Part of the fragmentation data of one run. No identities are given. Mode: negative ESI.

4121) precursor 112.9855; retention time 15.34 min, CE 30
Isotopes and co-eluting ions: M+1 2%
55.902	78
56.466	71
57.873	76
60.487	76
68.027	100
75.297	77
100.610	77

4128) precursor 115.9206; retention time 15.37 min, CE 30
55.604	23
65.586	23
66.310	25
68.505	100
74.064	25
83.481	24
84.533	22
86.433	28
96.017	24
97.440	68
112.749	22

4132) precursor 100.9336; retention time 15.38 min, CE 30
51.109	100
51.607	91
70.717	87
80.972	100
81.827	93

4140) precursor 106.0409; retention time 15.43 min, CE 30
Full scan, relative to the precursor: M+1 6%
53.026	69
57.650	83
61.859	100
88.881	95
91.518	89
95.845	84
100.244	99

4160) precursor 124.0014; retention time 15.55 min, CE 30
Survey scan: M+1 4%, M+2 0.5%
51.558	100
62.475	89
86.299	84

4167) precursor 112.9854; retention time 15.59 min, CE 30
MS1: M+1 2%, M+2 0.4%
50.267	100
54.115	96
60.229	99

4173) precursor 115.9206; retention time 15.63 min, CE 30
52.174	80
52.537	81
71.989	99
97.438	100

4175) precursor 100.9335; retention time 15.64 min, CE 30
61.940	78
66.377	81
97.441	100

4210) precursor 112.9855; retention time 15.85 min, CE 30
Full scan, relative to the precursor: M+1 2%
52.787	95
53.662	97
61.280	97
89.935	80
96.102	100

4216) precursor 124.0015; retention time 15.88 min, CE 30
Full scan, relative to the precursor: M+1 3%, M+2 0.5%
59.458	77
97.439	88
109.730	100

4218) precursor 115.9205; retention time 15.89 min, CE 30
51.581	77
53.064	78
73.886	95
82.985	100
86.476	82
98.206	80

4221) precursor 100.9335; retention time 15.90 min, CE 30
52.673	80
53.162	99
57.950	100
61.484	84
76.098	88

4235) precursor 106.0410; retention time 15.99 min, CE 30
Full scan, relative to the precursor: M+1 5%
76.388	100
104.317	91

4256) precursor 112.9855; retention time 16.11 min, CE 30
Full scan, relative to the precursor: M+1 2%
61.939	65
65.089	75
66.896	79
68.894	100
84.064	90
95.018	83
97.125	74
97.917	75
102.091	78
109.934	82

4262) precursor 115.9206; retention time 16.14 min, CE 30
58.973	19
59.158	20
97.441	100
112.309	19

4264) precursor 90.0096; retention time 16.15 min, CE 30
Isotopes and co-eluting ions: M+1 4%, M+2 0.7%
52.311	83
55.354	93
57.398	79
77.874	100
80.680	88
83.330	88

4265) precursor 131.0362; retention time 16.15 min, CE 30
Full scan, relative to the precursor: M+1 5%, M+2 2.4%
53.735	84
55.336	83
58.740	94
68.113	88
80.756	100
80.761	79
85.023	81
104.490	96

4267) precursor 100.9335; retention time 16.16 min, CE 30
53.887	86
55.783	94
66.271	85
87.452	97
89.652	90
94.027	82
98.518	100

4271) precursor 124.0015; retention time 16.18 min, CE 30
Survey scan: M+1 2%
87.010	70
94.905	100
97.438	99
113.759	69
114.297	90

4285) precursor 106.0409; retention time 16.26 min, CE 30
63.495	100
65.764	95
83.708	93
104.235	88

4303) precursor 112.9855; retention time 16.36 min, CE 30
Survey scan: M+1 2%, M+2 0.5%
52.177	75
98.543	78
109.473	100

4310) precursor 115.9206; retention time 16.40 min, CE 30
53.718	75
53.993	89
54.111	84
75.924	80
88.397	92
97.439	100

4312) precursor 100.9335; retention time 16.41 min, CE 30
51.962	91
56.429	100
63.089	88

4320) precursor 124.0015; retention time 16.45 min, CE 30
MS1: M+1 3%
57.015	72
60.806	69
62.123	63
65.152	66
69.661	65
73.995	71
79.864	70
84.723	67
97.440	100
106.546	79

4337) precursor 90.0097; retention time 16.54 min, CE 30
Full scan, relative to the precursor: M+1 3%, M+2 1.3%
50.042	91
63.287	75
77.773	74
78.520	91
78.631	83
79.722	100
90.010	91

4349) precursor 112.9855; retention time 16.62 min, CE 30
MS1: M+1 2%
67.962	100
67.966	79
69.932	26
103.977	27

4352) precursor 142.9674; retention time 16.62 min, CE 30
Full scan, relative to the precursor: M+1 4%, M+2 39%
78.038	20
114.936	100
137.828	19
142.967	42

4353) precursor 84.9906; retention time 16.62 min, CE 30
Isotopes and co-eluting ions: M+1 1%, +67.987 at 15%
62.121	99
76.956	100

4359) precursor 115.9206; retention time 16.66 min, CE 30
50.868	94
52.673	83
60.893	96
66.679	82
67.962	88
76.182	91
85.207	99
97.439	100

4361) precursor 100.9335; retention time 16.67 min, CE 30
51.812	84
52.175	100
52.606	86
89.625	80

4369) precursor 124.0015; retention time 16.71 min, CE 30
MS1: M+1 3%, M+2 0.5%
54.685	92
58.111	83
71.404	99
105.390	100
119.846	87

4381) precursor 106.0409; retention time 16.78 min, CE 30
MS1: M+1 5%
50.020	80
57.065	75
58.012	85
64.053	72
66.887	82
70.945	85
79.031	93
79.055	83
79.060	90
86.065	100
87.868	81
91.017	78
98.872	94
103.858	96

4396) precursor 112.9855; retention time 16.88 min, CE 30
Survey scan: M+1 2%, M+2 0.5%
112.679	100

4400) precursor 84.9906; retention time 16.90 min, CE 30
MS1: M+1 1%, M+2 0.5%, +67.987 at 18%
54.336	100
64.540	75
71.106	84
80.944	87
82.813	83

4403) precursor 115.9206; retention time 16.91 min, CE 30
50.060	89
59.515	85
98.805	100
112.216	99

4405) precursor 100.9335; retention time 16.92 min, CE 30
54.537	85
56.801	100
59.189	91
68.064	85

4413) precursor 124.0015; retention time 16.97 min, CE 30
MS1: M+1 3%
62.112	99
97.438	100

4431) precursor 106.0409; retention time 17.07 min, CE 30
68.058	100
91.909	95

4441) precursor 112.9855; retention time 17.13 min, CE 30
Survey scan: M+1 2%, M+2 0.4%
55.006	73
56.139	77
62.120	72
74.813	100
80.100	74
97.440	94

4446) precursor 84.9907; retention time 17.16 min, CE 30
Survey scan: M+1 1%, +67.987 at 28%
52.176	77
62.546	86
70.536	100
81.926	100

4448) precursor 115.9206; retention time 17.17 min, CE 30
68.847	100
91.015	94
95.986	97

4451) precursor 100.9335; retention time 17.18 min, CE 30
51.262	74
54.572	71
56.537	85
62.406	72
63.884	76
77.764	74
97.440	100

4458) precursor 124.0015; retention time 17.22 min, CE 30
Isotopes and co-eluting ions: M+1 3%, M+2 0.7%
67.430	62
82.674	66
83.521	74
97.440	100

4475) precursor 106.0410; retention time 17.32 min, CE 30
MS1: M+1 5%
55.033	98
59.975	100
61.069	79
61.078	88
62.991	77
64.050	89
83.117	91
86.057	77
91.874	84
93.969	81
95.106	89
96.009	92
96.015	84
96.132	87

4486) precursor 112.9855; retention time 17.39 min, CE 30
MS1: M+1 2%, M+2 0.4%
50.964	41
60.870	39
68.663	91
68.666	100
80.630	41
82.597	44
84.642	38
95.031	55
97.439	99

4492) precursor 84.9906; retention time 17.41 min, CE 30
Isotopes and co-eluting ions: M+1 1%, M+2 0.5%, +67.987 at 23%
52.616	81
52.651	84
66.185	100

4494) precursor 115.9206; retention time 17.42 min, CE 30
54.959	78
55.962	71
59.080	76
63.035	75
64.030	73
67.080	77
75.054	78
82.889	83
94.878	100
96.918	87
97.108	80
101.076	91
103.933	78
106.043	90

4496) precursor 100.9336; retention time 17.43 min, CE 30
50.072	19
56.205	18
72.740	16
95.975	18
97.440	100

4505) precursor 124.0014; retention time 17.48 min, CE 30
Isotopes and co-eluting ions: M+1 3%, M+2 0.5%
50.689	21
54.862	34
54.865	21
66.796	21
67.869	100
67.872	82
97.438	97
102.781	20

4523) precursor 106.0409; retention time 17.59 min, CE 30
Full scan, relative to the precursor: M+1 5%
51.919	82
56.973	99
63.096	70
64.900	87
66.903	78
67.920	76
80.920	76
86.933	100
87.996	86
97.125	67
97.997	98

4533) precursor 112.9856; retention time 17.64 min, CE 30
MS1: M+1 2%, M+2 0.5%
52.180	90
89.654	94
90.879	94
92.085	92
93.361	100
110.871	99

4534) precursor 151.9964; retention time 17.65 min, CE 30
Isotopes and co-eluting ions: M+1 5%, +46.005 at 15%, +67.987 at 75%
55.439	72
59.666	75
61.569	65
84.991	100
97.441	72
115.801	56
123.584	63
142.594	62

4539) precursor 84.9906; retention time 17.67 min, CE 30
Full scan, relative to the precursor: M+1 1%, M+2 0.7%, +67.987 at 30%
51.606	86
58.369	100
60.235	89

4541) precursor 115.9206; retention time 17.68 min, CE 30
51.783	93
61.637	99
91.223	87
95.779	100

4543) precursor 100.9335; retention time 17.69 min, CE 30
50.655	87
56.000	99
60.060	97
73.834	100
87.238	93

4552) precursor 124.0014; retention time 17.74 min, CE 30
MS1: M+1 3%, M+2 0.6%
65.373	86
82.684	99
92.399	100
97.443	88

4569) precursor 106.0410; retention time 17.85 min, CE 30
58.654	96
63.079	100

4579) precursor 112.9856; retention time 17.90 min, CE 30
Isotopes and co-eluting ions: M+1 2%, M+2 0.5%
52.179	81
66.655	85
74.435	76
88.709	75
97.442	100

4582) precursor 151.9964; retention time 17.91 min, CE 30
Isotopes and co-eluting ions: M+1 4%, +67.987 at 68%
50.006	38
71.029	43
84.991	100

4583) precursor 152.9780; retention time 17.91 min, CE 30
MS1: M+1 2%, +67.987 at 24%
84.991	100
98.016	89
107.916	84
141.888	90

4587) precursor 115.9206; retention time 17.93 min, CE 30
71.330	90
74.264	100
95.957	73

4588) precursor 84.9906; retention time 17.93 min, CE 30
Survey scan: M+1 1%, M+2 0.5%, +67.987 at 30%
53.356	90
57.186	78
60.656	100
67.611	88

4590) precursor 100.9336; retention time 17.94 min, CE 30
55.885	78
56.532	100
61.710	82
64.852	86
70.182	82
77.363	88
77.908	93
78.397	81

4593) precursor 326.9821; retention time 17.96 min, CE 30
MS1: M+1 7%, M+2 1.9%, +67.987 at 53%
56.996	100
80.012	16
84.991	39
100.986	14
124.002	96
167.991	17
173.978	78
191.008	39
191.989	22
218.012	13
241.966	59
295.769	14
310.318	15

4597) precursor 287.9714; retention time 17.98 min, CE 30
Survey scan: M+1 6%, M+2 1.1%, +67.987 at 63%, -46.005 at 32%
50.935	3
69.883	3
84.991	100
112.986	7
128.980	5
151.997	10
152.978	10

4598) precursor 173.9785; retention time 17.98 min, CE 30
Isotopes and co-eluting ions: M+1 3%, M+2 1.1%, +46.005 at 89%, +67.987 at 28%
56.996	100
59.940	9
65.996	9
71.985	8
81.991	10
83.001	43
99.926	16
100.986	8
115.921	32
116.929	30
145.984	30
168.093	8
173.979	11

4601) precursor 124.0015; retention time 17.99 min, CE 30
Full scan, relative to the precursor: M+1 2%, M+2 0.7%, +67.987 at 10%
52.206	38
68.994	100
93.168	40
93.175	36
97.439	83
119.804	39

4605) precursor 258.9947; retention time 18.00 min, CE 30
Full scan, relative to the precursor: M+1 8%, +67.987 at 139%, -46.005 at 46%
56.996	100
61.988	41
80.012	36
84.991	15
89.956	16
102.058	16
116.863	17
124.001	96
138.835	15
167.991	17
173.979	47
208.980	19

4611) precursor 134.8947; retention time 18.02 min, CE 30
54.639	3
70.286	5
73.316	3
88.868	3
89.792	4
101.804	3
106.352	3
117.092	4
134.895	100

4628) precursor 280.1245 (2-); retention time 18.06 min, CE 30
76.959	8
84.991	2
96.960	54
104.954	2
280.124	100
462.270	2
463.289	10
464.289	2
465.302	2

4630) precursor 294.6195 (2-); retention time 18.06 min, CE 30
68.305	9
79.957	26
96.960	19
97.442	5
124.958	2
130.983	4
149.060	6
158.978	15
161.166	2
165.056	4
229.018	11
294.619	100
360.222	30
361.223	8

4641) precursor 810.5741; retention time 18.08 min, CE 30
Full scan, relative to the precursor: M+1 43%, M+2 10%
67.983	25
78.959	87
90.065	3
96.960	4
96.969	17
112.986	4
216.049	3
241.012	57
259.021	30
318.098	4
517.486	4
666.912	4
810.572	100

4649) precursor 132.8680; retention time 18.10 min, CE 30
52.257	33
66.088	31
132.868	100

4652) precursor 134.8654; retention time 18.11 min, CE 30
54.783	23
65.213	24
69.582	37
69.585	39
85.646	25
92.452	24
97.441	32
126.357	23
134.866	100

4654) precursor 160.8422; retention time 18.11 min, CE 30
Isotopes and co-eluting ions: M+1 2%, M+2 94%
125.873	1
157.863	1
160.842	100

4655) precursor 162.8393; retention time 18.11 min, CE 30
127.870	1
162.839	100

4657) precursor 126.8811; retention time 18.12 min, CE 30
52.893	68
66.860	77
70.506	100
75.682	64
87.390	65

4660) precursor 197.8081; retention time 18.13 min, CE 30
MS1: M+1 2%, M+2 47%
160.842	36
162.839	100
197.808	98

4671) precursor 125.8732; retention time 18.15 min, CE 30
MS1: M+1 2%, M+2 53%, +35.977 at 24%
52.742	92
53.974	100
56.433	85
83.776	92

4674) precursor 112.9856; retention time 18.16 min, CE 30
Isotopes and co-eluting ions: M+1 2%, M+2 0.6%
51.566	43
52.214	41
53.788	52
54.326	50
69.656	100
70.707	44
71.283	49
78.921	55
78.926	57
97.437	72
97.442	59

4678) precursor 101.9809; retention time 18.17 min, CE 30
51.370	80
69.712	73
70.715	100
86.276	76
89.904	72

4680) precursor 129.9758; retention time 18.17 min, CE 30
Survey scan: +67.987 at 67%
58.449	72
61.236	74
95.662	82
97.439	100
104.439	75

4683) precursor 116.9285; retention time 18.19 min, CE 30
52.565	94
54.300	94
68.138	100
93.662	95
95.084	93

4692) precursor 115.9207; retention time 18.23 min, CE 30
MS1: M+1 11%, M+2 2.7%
72.139	100

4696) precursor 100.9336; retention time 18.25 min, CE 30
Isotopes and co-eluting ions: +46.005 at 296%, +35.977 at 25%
52.997	73
57.293	89
78.108	89
97.441	100

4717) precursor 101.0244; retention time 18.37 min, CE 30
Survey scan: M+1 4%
50.126	99
55.569	85
71.300	100

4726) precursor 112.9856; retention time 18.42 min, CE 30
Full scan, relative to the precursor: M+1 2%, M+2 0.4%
55.499	90
61.234	92
75.384	100

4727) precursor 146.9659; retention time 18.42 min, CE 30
58.959	3
61.988	100
87.925	7
90.933	5
102.949	17
123.946	5

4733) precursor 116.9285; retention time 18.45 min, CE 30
56.254	46
69.105	100
81.591	52
97.155	44
97.439	66

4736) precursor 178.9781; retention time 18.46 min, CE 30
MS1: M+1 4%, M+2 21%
71.014	3
90.998	34
104.928	9
121.029	5
134.988	100
178.978	19

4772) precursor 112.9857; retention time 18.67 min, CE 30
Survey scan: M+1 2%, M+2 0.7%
60.660	100
62.953	81
66.191	78
72.622	92
76.338	92
85.793	90

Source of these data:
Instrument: Thermo Scientific Q Exactive Plus
